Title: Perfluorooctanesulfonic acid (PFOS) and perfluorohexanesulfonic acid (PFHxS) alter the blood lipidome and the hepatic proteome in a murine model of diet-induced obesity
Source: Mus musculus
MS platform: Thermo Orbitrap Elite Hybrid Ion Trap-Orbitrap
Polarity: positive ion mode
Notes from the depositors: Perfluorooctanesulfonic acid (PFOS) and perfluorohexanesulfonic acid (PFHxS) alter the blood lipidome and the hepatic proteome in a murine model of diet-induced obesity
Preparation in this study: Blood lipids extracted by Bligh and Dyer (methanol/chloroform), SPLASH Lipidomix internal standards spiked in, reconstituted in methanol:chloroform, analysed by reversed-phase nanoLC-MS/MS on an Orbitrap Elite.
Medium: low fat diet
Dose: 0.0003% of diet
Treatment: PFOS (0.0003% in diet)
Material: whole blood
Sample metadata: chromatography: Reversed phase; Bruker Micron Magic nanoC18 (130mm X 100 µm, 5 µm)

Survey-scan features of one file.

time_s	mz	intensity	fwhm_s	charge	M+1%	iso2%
2373	404.979	1.7e3	273	-	-	-
2373	360.066	1.6e3	90	-	-	-
2373	484.140	1.3e3	7	-	-	-
2375	383.204	1.3e4	11	1	16	-
2375	531.117	3.4e3	254	-	-	-
2375	374.102	3.1e3	208	-	-	-
2375	365.320	1.5e3	22	-	-	-
2375	370.085	1.1e3	28	-	-	-
2377	526.328	3.0e3	62	-	-	-
2377	399.075	1.2e3	37	-	-	-
2377	525.179	9.5e2	35	-	-	-
2381	365.113	3.0e3	63	-	-	-
2381	545.342	2.8e3	55	-	-	-
2381	355.334	1.8e3	29	-	-	-
2381	537.148	1.4e3	32	-	-	-
2381	354.615	1.2e3	26	-	-	-
2381	439.125	1.1e3	51	-	-	-
2381	639.105	9.4e2	35	-	-	-
2382	778.229	2.5e3	56	-	-	-
2382	364.082	2.2e3	12	-	-	-
2382	621.076	1.5e3	131	-	-	-
2382	532.118	1.3e3	66	-	-	-
2382	419.038	1.2e3	26	-	-	-
2382	435.079	1.1e3	20	-	-	-
2382	383.063	1.0e3	15	-	-	-
2382	672.428	9.8e2	15	-	-	-
2384	411.111	3.2e3	36	-	-	-
2386	638.108	2.4e3	47	-	-	-
2386	400.342	1.7e3	78	-	-	-
2386	513.107	1.3e3	42	-	-	-
2386	383.243	1.1e3	27	-	-	-
2386	727.142	9.9e2	19	-	-	-
2389	637.107	3.5e3	112	-	-	-
2389	763.430	2.3e3	21	-	-	-
2389	426.359	1.7e3	70	-	-	-
2389	772.620	1.1e3	109	-	-	-
2389	413.267	1.0e3	37	-	-	-
2389	713.106	9.9e2	38	-	-	-
2389	606.136	9.9e2	79	-	-	-
2389	383.295	9.5e2	33	-	-	-
2392	409.115	2.8e4	36	1	17	-
2392	765.154	9.9e3	178	-	-	-
2392	675.378	4.9e3	16	1	41	-
2392	433.089	4.1e3	34	-	-	-
2392	719.404	3.9e3	21	-	-	-
2392	432.068	2.9e3	49	-	-	-
2392	402.358	2.5e3	56	-	-	-
2392	724.525	2.4e3	165	-	-	-
2392	814.630	2.1e3	271	1	62	-
2392	547.093	2.1e3	188	-	-	-
2392	857.545	1.9e3	18	-	-	-
2392	415.357	1.8e3	262	-	-	-
2392	507.065	1.5e3	86	-	-	-
2392	494.184	1.4e3	112	-	-	-
2392	879.527	1.4e3	13	-	-	-
2392	669.173	1.4e3	74	-	-	-
2392	565.104	1.3e3	30	-	-	-
2392	694.441	1.3e3	16	-	-	-
2392	1001.286	1.3e3	42	-	-	-
2392	623.410	1.1e3	36	-	-	-
2392	530.139	1.1e3	74	-	-	-
2392	399.326	1.0e3	49	-	-	-
2392	557.172	9.9e2	19	-	-	-
2392	367.336	9.9e2	25	-	-	-
2392	769.151	9.6e2	64	-	-	-
2397	353.344	9.2e3	76	1	11	-
2397	369.122	7.3e3	42	1	23	-
2397	631.351	4.0e3	16	-	-	-
2397	813.519	3.8e3	16	1	41	-
2397	830.546	2.6e3	16	1	40	-
2397	587.326	2.6e3	16	-	-	-
2397	835.501	2.5e3	13	1	49	-
2397	497.246	2.1e3	33	-	-	-
2397	874.571	1.8e3	13	-	-	-
2397	355.323	9.8e2	18	-	-	-
2398	769.493	5.5e3	19	1	46	-
2398	725.466	4.5e3	17	1	45	-
2398	791.475	3.7e3	17	-	-	-
2398	786.519	3.5e3	14	1	36	-
2398	742.493	3.1e3	17	-	-	-
2398	381.315	2.2e3	28	-	-	-
2398	421.217	1.7e3	39	-	-	-
2398	354.752	1.3e3	23	-	-	-
2398	400.005	1.2e3	31	-	-	-
2398	381.298	1.0e3	51	-	-	-
2398	517.370	9.6e2	20	-	-	-
2400	703.422	4.5e3	15	1	33	-
2400	747.448	3.9e3	19	-	-	-
2400	681.440	3.2e3	19	1	43	-
2400	394.162	2.2e3	9	-	-	-
2400	698.466	1.8e3	19	-	-	-
2400	615.369	1.8e3	22	-	-	-
2403	659.396	3.4e3	17	-	-	-
2403	637.414	2.1e3	29	-	-	-
2403	354.602	1.1e3	17	-	-	-
2406	360.322	2.4e3	63	-	-	-
2406	367.300	1.2e3	58	-	-	-
2409	563.106	1.2e4	47	-	-	-
2409	521.117	7.3e3	61	-	-	-
2409	751.480	1.7e3	16	-	-	-
